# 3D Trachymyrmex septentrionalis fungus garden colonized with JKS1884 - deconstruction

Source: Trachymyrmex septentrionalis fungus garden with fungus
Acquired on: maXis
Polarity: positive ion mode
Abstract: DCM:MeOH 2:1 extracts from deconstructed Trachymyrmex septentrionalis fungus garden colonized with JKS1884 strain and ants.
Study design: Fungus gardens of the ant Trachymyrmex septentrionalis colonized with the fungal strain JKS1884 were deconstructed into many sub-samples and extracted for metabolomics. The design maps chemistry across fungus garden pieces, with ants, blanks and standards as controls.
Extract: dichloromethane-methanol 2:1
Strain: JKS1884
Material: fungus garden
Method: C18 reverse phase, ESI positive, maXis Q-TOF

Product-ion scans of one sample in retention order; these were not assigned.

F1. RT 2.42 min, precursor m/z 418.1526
**dominant** 295.0963,245.1167,221.0838,217.1250,203.0712,199.1148,175.0758
**intermediate** 249.0975,235.1346,235.0471,227.1029,222.0862,201.1317,189.1286,185.0988,177.0968,171.1170,157.1027

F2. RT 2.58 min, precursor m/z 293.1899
**dominant** 202.1073,102.0928
**intermediate** 145.0504,123.1180
**minor** 284.1855,228.1249,203.1109,193.1381,128.1069

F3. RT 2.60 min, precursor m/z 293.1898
**dominant** 202.1074
**intermediate** 203.1094,145.0507,123.1181,102.0928
**minor** 284.1850,228.1240,204.1182,193.1373,162.0770,99.0448,95.0874

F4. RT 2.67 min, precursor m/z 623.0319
**dominant** 623.0313,558.0162,540.0056,477.9893
**intermediate** 541.0083,475.9930,455.9863,415.9709,413.9752,393.9697,351.9598,331.9531
**minor** 478.9876,457.9830,395.9654,353.9531,289.9417,287.9467

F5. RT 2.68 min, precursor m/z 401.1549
**dominant** 224.0558,220.0976,144.1047
**intermediate** 242.0617,225.0536,209.1300,192.0661,181.1307,178.0540
**minor** 393.9728,384.1482,383.1520,286.0300,255.1292,237.1263,213.1212,187.1171,133.9749

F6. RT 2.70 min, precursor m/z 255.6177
**dominant** 230.0960,186.1055,171.1163,127.0340
**intermediate** 231.0933,217.1223,203.0712,202.1085,200.1207,199.1184,185.0955,167.0801,161.0636,160.0858,156.0913,143.0838,133.0629,128.0326

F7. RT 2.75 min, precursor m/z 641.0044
**dominant** 602.0253
**intermediate** 603.0327,582.0193,269.1301
**minor** 622.0225,604.0308,581.2054,578.8990,562.0016,540.0138,370.1929,247.0933,215.0983,187.1059,181.0509,130.0678,120.0841,103.0079

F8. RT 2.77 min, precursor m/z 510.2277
**dominant** 466.2346,221.0766
**intermediate** 468.2337,467.2403,408.1614,407.1632,389.1510,246.1193,245.1175,235.1237,217.1250,204.0661,203.0701,199.1055,186.1058,145.0428,127.0343,111.0589

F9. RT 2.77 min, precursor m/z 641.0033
**dominant** 602.0267
**intermediate** 640.9942,622.0239,603.0320,582.0198
**minor** 599.4059,562.0157,540.0020,513.6653,396.9889,376.1319,370.1955,332.1174,323.1466,303.0737,293.1699,290.2115,168.0534

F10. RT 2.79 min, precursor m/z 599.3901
**dominant** 599.3921,298.1989,216.1239,184.1700
**intermediate** 499.2972,386.2724,385.2701,302.1967,299.2016,293.1711,285.1814,245.1562,221.0896,217.1268,202.1077,185.1772,166.1595,123.1204

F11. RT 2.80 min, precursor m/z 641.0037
**dominant** 602.0203
**intermediate** 640.9986,622.0328,603.0307,562.0372,539.9903,353.1632,293.1782,228.1348,213.1337
**minor** 377.0529,367.2088,354.1651,310.0182,291.1213,290.0713,118.0126,109.0915

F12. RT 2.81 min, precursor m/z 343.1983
**dominant** 202.1062
**intermediate** 199.1794,145.0485,123.1150,116.0716
**minor** 341.2469,228.1183,227.1700,225.1613,203.1077,199.1087,193.0529,187.1456,184.0946,146.0560,143.0950,140.1444,101.0190

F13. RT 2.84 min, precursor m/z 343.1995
**dominant** 202.1069,199.1786
**intermediate** 284.1931,255.1022,228.1164,200.1877,184.1302,162.0767,145.0509,123.1180,116.0703
**minor** 341.1644,301.0983,243.1732,227.1681,166.0701,157.1036,156.1045

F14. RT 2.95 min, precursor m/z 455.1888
**dominant** 239.0883
**intermediate** 262.1313,240.0905
**minor** 437.2233,422.1801,384.8868,365.0979,267.1413,263.1342,244.1236,221.0804,216.1222,214.0588,211.1037,184.9872,144.1044,132.0681,104.0923

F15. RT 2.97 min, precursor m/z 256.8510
**dominant** 202.1096,145.0503,123.1191,102.0924
**intermediate** 204.1129,203.1127,162.0724,146.0553
**minor** 245.1511,228.1162,214.0782,185.1235,184.1647,128.1032,124.1245,119.0874,116.1061,102.0703

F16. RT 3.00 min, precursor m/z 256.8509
**dominant** 214.0755,202.1080,145.0503,123.1173,102.0932
**intermediate** 203.1146,162.0750,128.1019,124.1193,95.0886
**minor** 228.1117,215.0842,202.0775,184.1682,155.0302,147.1137,146.0528,116.1100

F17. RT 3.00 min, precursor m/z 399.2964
**dominant** 201.1606
**intermediate** 208.0612,202.1642,183.1515,171.1511,104.1096
**minor** 384.1497,320.1321,302.1221,274.1237,227.1041,218.0514,217.1202,207.0457,203.0687,171.1185,159.0832,118.0883

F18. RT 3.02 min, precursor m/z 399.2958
**dominant** 208.0607,201.1603
**intermediate** 209.0649,202.1608,190.0531,114.0917,104.1085
**minor** 338.1664,236.0540,225.0544,218.0427,211.1030,203.0692,199.1436,178.0476,171.1458,133.1028,115.9620

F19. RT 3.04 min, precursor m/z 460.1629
**dominant** 245.1167,221.0795,217.1201,203.0703,130.0511
**intermediate** 277.0861,246.1291,231.0830,223.0889,215.1078,213.1278,207.0430,204.0729,202.1042,199.1135,159.0791,159.0621,149.0625

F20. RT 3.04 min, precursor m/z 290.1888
**dominant** 202.1071
**intermediate** 203.1121,145.0504,123.1187,102.0898
**minor** 284.1885,245.1464,228.1228,216.1259,162.0833,159.0612,146.0544,143.0970,128.1060,126.0568,124.1254,101.0244,95.0880

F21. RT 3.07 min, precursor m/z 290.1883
**dominant** 202.1076
**intermediate** 245.1486,228.1236,227.1367,203.1094,145.0490,123.1179,102.0930
**minor** 284.1837,216.1178,215.0268,193.1395,163.0817,162.0713,140.1429,124.1219,121.0655,99.0454

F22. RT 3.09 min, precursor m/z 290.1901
**dominant** 202.1074
**intermediate** 228.1203,145.0518,123.1186,102.0931
**minor** 284.1868,245.1541,227.1404,203.1063,184.0969,178.0489,162.0733,161.1365,156.1015,146.0564,121.1006,110.0751,95.0872

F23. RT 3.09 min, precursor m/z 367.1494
**dominant** 208.0603
**intermediate** 218.0464,209.0644,190.0490
**minor** 236.0547,210.0633,191.0536,183.1205,179.0846,178.0477,162.0563,151.0398,137.0208,130.0527,105.0754

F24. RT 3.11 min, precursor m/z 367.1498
**dominant** 208.0600
**intermediate** 218.0446,209.0625,190.0502
**minor** 365.1993,237.0583,236.0526,210.0709,207.1129,192.0634,178.0500,162.0543,151.0413,145.0456,137.0240

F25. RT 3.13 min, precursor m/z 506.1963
**dominant** 113.0605
**intermediate** 321.1308
**minor** 484.1458,450.1060,436.0941,416.0946,394.0938,393.0773,380.1083,340.0670,338.0493,321.0961,296.0652,280.0743,268.0681,251.0554,114.0630,95.0503

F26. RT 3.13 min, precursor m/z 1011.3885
**dominant** 1011.3820,769.2560
**intermediate** 1009.3841,994.3737,993.3746,983.3882,770.2476,751.2547,682.2212,644.0081,595.1873,538.1726,510.1801,440.0923,417.1248,321.1305
**minor** 525.1650,387.1107

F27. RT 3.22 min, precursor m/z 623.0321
**dominant** 623.0320,540.0063,477.9896
**intermediate** 558.0180,541.0106,475.9933,455.9865,415.9722,413.9764,393.9701,331.9540
**minor** 559.0192,478.9875,457.9841,373.9626,353.9552,351.9589,289.9438

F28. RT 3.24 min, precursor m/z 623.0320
**dominant** 623.0320,558.0161,540.0052,477.9884
**intermediate** 541.0098,475.9928,455.9872,415.9706,413.9764,393.9696,351.9601,331.9532
**minor** 559.0179,457.9815,395.9667,373.9632,353.9543,289.9424

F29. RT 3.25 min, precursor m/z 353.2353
**dominant** 192.0654
**intermediate** 193.0719,158.1175,114.1277
**minor** 351.1838,336.1839,281.0764,271.1730,249.1557,234.1156,220.0587,202.1061,185.1046,175.1181,161.1343,159.1229,151.0397,136.0760

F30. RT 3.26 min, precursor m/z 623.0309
**dominant** 623.0318,540.0057,477.9889
**intermediate** 558.0163,541.0078,475.9927,455.9861,415.9723,413.9760,393.9692,351.9587,331.9540
**minor** 559.0199,478.9848,457.9811,395.9653,353.9549,289.9437

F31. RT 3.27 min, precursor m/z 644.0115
**dominant** 642.3240,641.3211,602.0241,597.3052
**intermediate** 644.0047,603.0278,598.3008,582.0201,540.2773,495.2232,427.2017,373.1415,321.1346,280.1247,269.0909,258.0762,213.1227
**minor** 598.2525

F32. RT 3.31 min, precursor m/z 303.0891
**dominant** 270.0541,250.1104,249.1018,235.0868,230.0593
**intermediate** 285.0785,272.0506,271.0566,257.0825,251.1103,244.0513,228.0533,222.1149,221.1063,217.0503,216.0577,207.0910,164.0274

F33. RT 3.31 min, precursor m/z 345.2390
**dominant** 233.1653,114.1290
**intermediate** 343.1846,288.2019,234.1681,185.1020,175.1205,120.0812
**minor** 283.1719,271.1747,269.1619,261.1611,239.1454,228.1190,214.0712,185.1722,146.0782,114.0928

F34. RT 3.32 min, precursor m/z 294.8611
**dominant** 216.1219,202.1078,123.1168
**intermediate** 293.1733,284.1853,245.1442,227.1405,217.1285,203.1098,165.0196,159.0666,145.0493,102.0900
**minor** 293.1353,242.1326,236.0890,228.1379,161.1370

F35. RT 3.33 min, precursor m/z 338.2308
**dominant** 233.1649,175.1192,120.0820,100.1140
**intermediate** 288.2014,271.1745,261.1569,234.1677,234.1125,185.1030,178.0483,142.0889,121.0830,101.1166
**minor** 275.1768,239.1488,227.1773,114.0952

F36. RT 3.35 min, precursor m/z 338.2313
**dominant** 288.2029,233.1639,175.1187,120.0812,100.1135
**intermediate** 271.1765,261.1599,185.1037
**minor** 247.1804,239.1462,234.1682,227.1776,143.0857,142.0847,121.0872,114.1274,114.0946,101.1160

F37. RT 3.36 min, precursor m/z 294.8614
**dominant** 293.1252,236.0556
**intermediate** 237.0592,202.1069
**minor** 216.1223,123.1181,102.0934

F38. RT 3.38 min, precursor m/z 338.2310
**dominant** 288.2014,233.1638,175.1192,120.0824,100.1137
**intermediate** 271.1771,261.1620,227.1754,185.1027,114.0934,101.1171
**minor** 289.2031,271.1484,239.1493,234.1648,158.0958,142.0879,114.1286

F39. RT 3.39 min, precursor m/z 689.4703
**dominant** 689.4699,114.1286
**intermediate** 516.3593,515.3574,402.2732,293.1265,289.1900,288.2010,261.1951
**minor** 470.3004,403.2807,357.2136,290.1946,227.1734,210.1474,185.1057,175.1157,115.1307

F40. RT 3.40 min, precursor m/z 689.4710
**dominant** 689.4673,402.2748,114.1288
**intermediate** 515.3566,403.2732,293.1230,289.1891,288.2015,261.1942,185.1000,175.1192
**minor** 516.3641,404.2749,401.2854,374.2768,294.1281,262.1984,210.1484

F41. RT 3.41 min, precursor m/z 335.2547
**dominant** 114.1289,100.1140
**intermediate** 302.2193,227.1732,199.1790,185.1020,175.1191,115.1320
**minor** 285.1894,271.1756,255.2116,233.1596,228.1830,227.1475,224.1647,176.1212,158.0934,156.1006

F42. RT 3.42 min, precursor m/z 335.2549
**dominant** 114.1289
**intermediate** 227.1750,199.1797,185.1025,175.1187,100.1135
**minor** 302.2194,285.1952,269.1887,253.1670,228.1822,200.1813,143.0845,128.1089,115.1315

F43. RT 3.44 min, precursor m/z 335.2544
**dominant** 114.1286
**intermediate** 302.2162,277.1770,199.1797,185.1060,175.1199,115.1323,100.1134
**minor** 289.1913,285.1930,227.1761,224.1653,200.1839,158.0928,145.0510,128.1439,128.1071,101.1187

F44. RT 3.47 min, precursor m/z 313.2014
**dominant** 309.1213,146.1186,100.1140
**intermediate** 310.1251,292.1191,291.1140,254.1176,226.0859,213.0656,200.1457,190.0516,185.0717,180.0930,178.1572,160.1141,147.1198
**minor** 244.0984,186.0624

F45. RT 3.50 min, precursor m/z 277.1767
**dominant** 277.1770,234.1118,178.0505,166.0514
**intermediate** 202.1064,123.1173,123.0454
**minor** 259.1621,232.0923,215.0328,192.0685,191.0813,189.1326,179.1592,165.0167,164.0359,119.0524,116.1084

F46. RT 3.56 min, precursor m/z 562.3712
**dominant** 234.1113
**intermediate** 562.3716,280.1181,235.1135,178.0493,100.1140
**minor** 388.2527,285.1985,261.1574,236.1163,233.1631,213.1281,192.0655,185.0967,179.0528,166.0538,120.0857,114.1290

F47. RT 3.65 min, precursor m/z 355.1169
**dominant** 281.0800,239.0709,114.1291
**intermediate** 355.1182,309.1074,308.1024,282.0847,279.1004,277.0841,267.0985,266.0572,253.0845,249.0904,240.0730,207.0796,175.1187,120.0820,100.1130

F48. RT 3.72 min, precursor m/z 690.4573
**dominant** 515.3572,402.2723,289.1909,114.1290
**intermediate** 516.3608,403.2803,290.1931,261.1974
**minor** 690.4485,602.0400,374.2827,272.1739,266.0816,262.2027,231.0030,227.1756,210.1488,159.0780

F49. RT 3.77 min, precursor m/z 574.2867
**dominant** 360.1657,216.1240,159.0664
**intermediate** 574.2808,361.1720,242.1373,145.0515,123.1207
**minor** 572.0352,327.2053,311.2112,255.1113,234.1034,217.1282,202.1232,202.1019,184.0965,169.1299

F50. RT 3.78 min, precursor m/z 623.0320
**dominant** 623.0314,540.0053,477.9887
**intermediate** 558.0162,541.0072,475.9931,455.9876,415.9721,413.9758,393.9708,351.9590,331.9541
**minor** 478.9878,457.9822,373.9619,353.9536,289.9434,287.9492

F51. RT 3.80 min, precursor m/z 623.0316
**dominant** 623.0321,540.0061,477.9890
**intermediate** 558.0161,541.0074,475.9927,455.9871,415.9723,413.9768,393.9700,351.9607,331.9533
**minor** 478.9874,457.9825,395.9660,353.9560,291.9387,289.9427

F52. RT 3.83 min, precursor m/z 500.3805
**dominant** 270.1818,213.1593,185.1649
**intermediate** 355.2682,271.1879,270.2184,217.1198,214.1647,202.1056,186.1656,157.0972,143.1197,118.1223
**minor** 252.1667,231.2047,216.1207,192.1030,114.1291

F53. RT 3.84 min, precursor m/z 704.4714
**dominant** 529.3738,402.2733,289.1902,114.1284
**intermediate** 530.3778,403.2781,303.2016,290.1967,261.1932,224.1631
**minor** 704.4634,531.3800,404.2838,371.2336,304.2021,241.1926,115.1317,100.1125

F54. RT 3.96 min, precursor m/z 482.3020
**dominant** 482.3015,451.2589,433.2467
**intermediate** 452.2632,434.2508,393.2172,375.2063
**minor** 453.2681,435.2545,397.2132,394.2231,190.1580,180.1743,175.1439,162.1259,159.1121,114.1331,110.0725

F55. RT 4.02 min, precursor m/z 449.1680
**dominant** 449.1667,336.0829
**intermediate** 261.1586,202.1014,149.1002,114.1305
**minor** 369.2362,366.2500,359.2594,351.2324,290.0812,269.1545,267.1851,253.1543,134.1076,129.0331,120.0816,100.1164

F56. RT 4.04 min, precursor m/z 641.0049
**dominant** 622.0233,602.0267,510.2209
**intermediate** 603.0299,546.2186,540.0128,528.3279,363.1471,361.1909,345.1637,324.1177,315.0817,291.1911,279.1604,213.1228,206.0760,132.1031,114.1327

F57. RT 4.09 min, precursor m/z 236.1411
**dominant** 142.1240,136.0522
**intermediate** 207.1014,162.1268,143.1280,138.0513
**minor** 191.1041,189.0941,174.1502,164.1188,161.0884,140.0650,137.0527,135.1190,131.0867,128.0625,121.0143,107.0856

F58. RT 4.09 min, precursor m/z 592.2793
**dominant** 114.1294
**intermediate** 562.3709,388.2601,115.1316,100.1115
**minor** 564.3831,563.3803,416.2645,402.2747,389.2669,373.1951,289.1926,241.1927,233.1632,218.0720,217.0736,175.1205,156.1006

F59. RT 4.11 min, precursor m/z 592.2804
**dominant** 114.1281
**intermediate** 563.3707,562.3676,388.2577,115.1319,100.1133
**minor** 592.2849,589.3333,530.3705,402.2765,335.1741,311.1622,261.1598,234.1609,233.1587,213.1215,175.1185,128.1451

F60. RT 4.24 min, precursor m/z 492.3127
**dominant** 114.1288
**intermediate** 388.2619,221.0812,115.1318,100.1137
**minor** 455.2492,415.2991,402.2720,285.1861,263.1255,245.1180,241.1965,233.1605,217.1204,203.0724,175.1192,175.0729,126.0230

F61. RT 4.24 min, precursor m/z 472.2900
**dominant** 258.1702,216.1218
**intermediate** 371.2179,331.1878,259.1713,217.1264,202.1068,201.1111,159.0668,145.0506,123.1160,101.0245
**minor** 472.2971,372.2181,324.2168,284.1930,242.1329,115.0383

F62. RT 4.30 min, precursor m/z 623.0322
**dominant** 623.0319,558.0173,540.0065,477.9883
**intermediate** 541.0095,475.9944,455.9886,415.9718,413.9774,393.9702,351.9598,331.9538
**minor** 457.9831,395.9681,353.9554,333.9509,289.9432,287.9479

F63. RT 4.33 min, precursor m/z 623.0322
**dominant** 623.0316,558.0158,540.0058,477.9885
**intermediate** 541.0076,475.9934,455.9863,415.9721,413.9771,393.9706,331.9527
**minor** 478.9900,457.9846,353.9544,351.9604,291.9376,290.9287,289.9433

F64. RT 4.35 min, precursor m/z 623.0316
**dominant** 623.0314,540.0059,477.9900
**intermediate** 558.0169,541.0105,475.9942,455.9882,415.9719,413.9765,393.9708,331.9536
**minor** 478.9876,457.9845,395.9678,373.9623,353.9537,351.9592,289.9430

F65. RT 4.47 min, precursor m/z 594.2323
**dominant** 268.0974,245.1159,221.0829
**intermediate** 314.0968,269.1013,263.1242,235.1445,228.1135,222.0856,221.0324,217.1259,203.0656,199.1111,189.0901,159.1228,159.0833,157.1028,105.0727

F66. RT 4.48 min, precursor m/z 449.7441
**dominant** 411.2350,298.1535,270.1595,159.1118
**intermediate** 448.1391,447.2816,441.2002,407.1534,354.1399,353.1474,345.1422,299.1616,270.1051,269.0955,211.1430,188.0727,136.0631,130.0639

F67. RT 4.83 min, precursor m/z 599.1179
**dominant** 599.1188,557.1101,300.0632,258.0509
**intermediate** 558.1075,556.0940,515.0911,301.0651
**minor** 559.1191,541.0793,516.1091,514.0865,349.1701,313.2006,271.0574,259.0467,217.1153,161.1082

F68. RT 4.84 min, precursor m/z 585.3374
**dominant** 216.1227
**intermediate** 585.3367,371.2153,202.1062,123.1176
**minor** 559.0230,558.0158,413.9934,393.9630,372.2189,325.2192,324.2121,305.1707,242.1349,217.1239,176.0909,159.0663,115.0356

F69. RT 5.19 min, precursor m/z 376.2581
**dominant** 376.2575,302.1844,292.1998
**intermediate** 293.1858,275.1741,218.1271,209.1274
**minor** 358.2467,303.1879,294.1891,276.1779,274.1901,219.1137,210.1276,208.1439,191.1185,126.0549,125.0705

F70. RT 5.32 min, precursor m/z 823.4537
**dominant** 455.2474,370.1962,257.1136
**intermediate** 474.2115,456.2575,453.1877,419.2000,371.2025,370.1268,369.2145,349.1924,342.2013,335.2316,284.1713,261.1026,219.1514,143.1213,102.0578

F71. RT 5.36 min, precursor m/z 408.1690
**dominant** 315.1109,259.0488,149.0602
**intermediate** 297.1020,287.0803,217.0829,150.0632,121.0292
**minor** 316.1141,269.0676,260.0512,241.0342,235.0956,227.0599,195.1018,167.0715

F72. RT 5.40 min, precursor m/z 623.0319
**dominant** 623.0323,558.0153,540.0059,477.9895
**intermediate** 541.0095,475.9927,455.9869,415.9720,413.9773,393.9706,331.9530
**minor** 478.9893,457.9846,395.9636,373.9639,351.9599,329.9575,289.9429

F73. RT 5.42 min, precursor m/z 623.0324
**dominant** 623.0318,558.0157,540.0054,477.9884
**intermediate** 541.0100,475.9928,455.9874,415.9729,413.9762,393.9688,351.9601,331.9528
**minor** 457.9837,373.9623,353.9539,290.9261,289.9424,287.9470

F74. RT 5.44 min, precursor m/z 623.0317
**dominant** 623.0311,558.0160,540.0050,477.9894
**intermediate** 541.0061,475.9934,455.9856,415.9720,413.9760,393.9705,351.9601,331.9542
**minor** 559.0205,478.9890,457.9823,290.9269,289.9435,269.9366
